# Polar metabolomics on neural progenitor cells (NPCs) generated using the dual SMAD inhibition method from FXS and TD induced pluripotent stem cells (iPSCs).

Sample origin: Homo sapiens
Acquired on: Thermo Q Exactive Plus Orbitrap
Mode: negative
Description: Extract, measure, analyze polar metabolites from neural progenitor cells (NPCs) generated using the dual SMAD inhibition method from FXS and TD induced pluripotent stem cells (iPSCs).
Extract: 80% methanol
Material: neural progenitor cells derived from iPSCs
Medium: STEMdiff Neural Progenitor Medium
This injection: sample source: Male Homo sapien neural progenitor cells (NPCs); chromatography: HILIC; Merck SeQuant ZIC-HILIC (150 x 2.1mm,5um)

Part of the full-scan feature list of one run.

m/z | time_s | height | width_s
140.045 | 536 | 6.3e5 | 18
188.057 | 536 | 6.2e5 | 37
191.057 | 536 | 6.0e5 | 35
205.073 | 536 | 5.5e5 | 35
334.126 | 536 | 5.3e5 | 10
117.020 | 536 | 5.3e5 | 6
132.019 | 536 | 5.3e5 | 14
98.035 | 536 | 5.2e5 | 17
193.072 | 536 | 5.2e5 | 17
135.066 | 536 | 5.2e5 | 17
115.014 | 536 | 4.9e5 | 16
137.046 | 536 | 4.8e5 | 18
151.061 | 536 | 4.7e5 | 18
84.019 | 536 | 4.4e5 | 10
176.057 | 536 | 3.6e5 | 35
94.040 | 536 | 3.6e5 | 18
199.073 | 536 | 3.6e5 | 34
123.030 | 536 | 3.5e5 | 37
118.003 | 536 | 3.3e5 | 13
117.045 | 536 | 2.9e5 | 33
96.976 | 536 | 2.8e5 | 37
217.073 | 536 | 2.8e5 | 17
119.035 | 536 | 2.8e5 | 6
79.029 | 536 | 2.8e5 | 17
149.054 | 536 | 2.7e5 | 33
173.008 | 536 | 2.7e5 | 10
219.088 | 536 | 2.7e5 | 33
218.104 | 536 | 2.7e5 | 34
215.093 | 536 | 2.7e5 | 41
129.029 | 536 | 2.6e5 | 13
76.987 | 536 | 2.5e5 | 6
207.088 | 536 | 2.5e5 | 17
206.068 | 536 | 2.4e5 | 31
236.078 | 536 | 2.3e5 | 10
201.089 | 536 | 2.3e5 | 37
187.098 | 536 | 2.3e5 | 27
217.084 | 536 | 2.2e5 | 10
125.071 | 536 | 2.2e5 | 37
164.065 | 536 | 2.2e5 | 35
153.066 | 536 | 2.2e5 | 31
72.992 | 536 | 2.1e5 | 13
180.041 | 536 | 2.1e5 | 18
93.044 | 536 | 2.1e5 | 34
149.082 | 536 | 2.1e5 | 21
192.077 | 536 | 2.1e5 | 18
139.061 | 536 | 2.0e5 | 14
215.068 | 536 | 2.0e5 | 33
178.073 | 536 | 1.9e5 | 20
197.083 | 536 | 1.9e5 | 8
124.014 | 536 | 1.9e5 | 6
154.025 | 536 | 1.8e5 | 8
151.070 | 536 | 1.8e5 | 35
181.072 | 536 | 1.8e5 | 14
187.081 | 536 | 1.6e5 | 17
96.044 | 536 | 1.6e5 | 17
119.043 | 536 | 1.5e5 | 10
192.088 | 536 | 1.5e5 | 10
209.067 | 536 | 1.5e5 | 6
207.052 | 536 | 1.4e5 | 7
186.066 | 536 | 1.4e5 | 7
163.050 | 536 | 1.4e5 | 10
118.050 | 536 | 1.4e5 | 14
121.003 | 536 | 1.4e5 | 6
118.950 | 536 | 1.3e5 | 10
131.060 | 536 | 1.3e5 | 7
112.998 | 536 | 1.3e5 | 14
153.041 | 536 | 1.2e5 | 7
449.107 | 536 | 1.5e5 | 12
166.053 | 537 | 3.3e5 | 40
115.050 | 537 | 2.5e5 | 40
145.013 | 537 | 2.2e5 | 11
156.041 | 537 | 2.0e5 | 14
144.019 | 537 | 2.0e5 | 35
103.998 | 537 | 1.8e5 | 38
308.099 | 537 | 1.7e5 | 8
328.059 | 537 | 1.4e5 | 11
90.970 | 539 | 2.4e5 | 34
113.042 | 539 | 1.2e5 | 13
190.017 | 540 | 9.3e5 | 16
259.022 | 540 | 7.4e5 | 9
415.077 | 540 | 2.8e5 | 7
112.984 | 540 | 2.3e5 | 40
576.161 | 540 | 1.7e5 | 10
144.065 | 540 | 1.6e5 | 6
174.078 | 542 | 5.8e5 | 34
104.024 | 542 | 5.3e5 | 17
76.003 | 542 | 4.4e5 | 18
100.003 | 542 | 3.6e5 | 37
148.062 | 542 | 3.4e5 | 17
393.095 | 542 | 3.4e5 | 9
220.083 | 542 | 2.5e5 | 6
168.077 | 542 | 2.3e5 | 31
135.038 | 542 | 2.3e5 | 11
191.996 | 542 | 2.3e5 | 10
152.082 | 542 | 2.2e5 | 27
164.057 | 542 | 2.1e5 | 14
323.029 | 542 | 2.0e5 | 10
186.041 | 542 | 1.8e5 | 16
99.055 | 542 | 1.8e5 | 35
101.034 | 542 | 1.8e5 | 24
